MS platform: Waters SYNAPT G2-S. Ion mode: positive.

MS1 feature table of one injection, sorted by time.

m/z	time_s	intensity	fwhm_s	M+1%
281.102	247	1.3e2	14	-
391.266	248	2.6e2	5	-
163.106	248	2.0e2	11	-
97.953	248	1.9e2	8	-
116.968	249	3.0e2	15	-
219.055	249	1.8e2	16	-
130.001	249	1.6e2	22	-
112.964	249	1.4e2	12	-
134.940	249	1.3e2	10	-
182.185	249	1.1e2	11	-
241.880	252	2.2e2	16	-
181.929	252	2.0e2	8	-
111.961	253	4.5e2	9	-
413.276	253	1.8e2	6	-
135.110	253	1.3e2	9	-
183.108	254	5.0e2	3	-
284.295	254	4.8e2	6	-
172.127	254	2.3e2	19	-
429.250	254	2.0e2	9	-
130.059	254	1.6e2	12	-
89.065	254	8.3e1	8	-
131.923	255	2.5e2	19	-
96.931	255	2.0e2	8	-
312.328	255	3.9e2	3	-
192.942	255	3.9e2	10	-
131.944	255	1.4e2	11	-
317.050	255	1.1e2	5	-
122.089	255	1.1e2	7	-
142.955	256	2.0e2	15	-
195.118	256	1.7e2	12	-
384.271	257	2.1e2	14	-
93.967	257	1.9e2	5	-
130.960	257	1.7e2	5	-
241.881	257	1.5e2	8	-
140.953	257	1.4e2	4	-
190.932	257	1.2e2	9	-
154.977	257	2.3e2	30	-
195.905	257	1.8e2	2	-
154.970	257	1.2e2	10	-
284.237	258	3.7e2	16	-
122.055	258	2.5e2	4	-
272.876	258	1.1e2	4	-
145.030	258	1.0e2	5	-
246.861	258	1.5e2	14	-
274.164	259	4.2e2	4	-
178.118	259	2.8e2	4	-
207.981	259	1.7e2	17	-
307.860	259	1.4e2	8	-
183.960	259	1.1e2	7	-
168.008	259	9.3e1	4	-
219.933	259	9.1e1	5	-
184.880	259	2.6e2	8	-
192.142	259	2.5e2	6	-
237.072	259	2.4e2	2	-
222.126	259	1.4e2	8	-
100.950	260	3.8e2	9	-
149.016	260	2.8e2	8	-
114.959	260	2.5e2	19	-
413.271	260	2.4e2	6	-
219.052	260	1.9e2	11	-
114.965	261	2.3e2	7	-
383.262	261	1.4e2	6	-
179.061	261	1.3e2	3	-
204.111	261	1.2e2	6	-
268.909	262	3.9e2	4	-
120.004	262	2.1e2	16	-
163.033	262	2.0e2	4	-
131.076	262	1.9e2	7	-
139.957	262	1.9e2	13	-
112.949	262	1.8e2	12	-
110.002	262	1.2e2	7	-
182.956	263	3.5e2	7	-
199.176	263	2.3e2	6	-
170.090	263	1.8e2	8	-
280.871	263	1.2e2	8	-
100.925	263	2.0e2	21	-
142.960	263	1.5e2	11	-
172.130	263	1.3e2	4	-
302.080	263	1.3e2	6	-
158.957	263	1.3e2	8	-
95.966	265	3.5e2	5	-
116.022	265	1.8e2	6	-
115.001	265	1.4e2	8	-
260.933	265	1.3e2	10	-
190.932	266	2.1e2	9	-
163.106	266	1.6e2	13	-
156.957	266	1.5e2	9	-
157.998	266	1.3e2	11	-
143.953	266	1.3e2	9	-
124.949	266	1.1e2	11	-
98.979	266	1.1e2	9	-
94.958	266	2.1e2	18	-
229.141	266	2.0e2	5	-
187.120	266	1.8e2	7	-
311.200	266	1.4e2	7	-
236.934	266	1.1e2	13	-
96.964	266	6.5e1	5	-
102.006	267	4.9e2	6	-
136.070	267	1.5e2	13	-
103.948	267	1.2e2	7	-
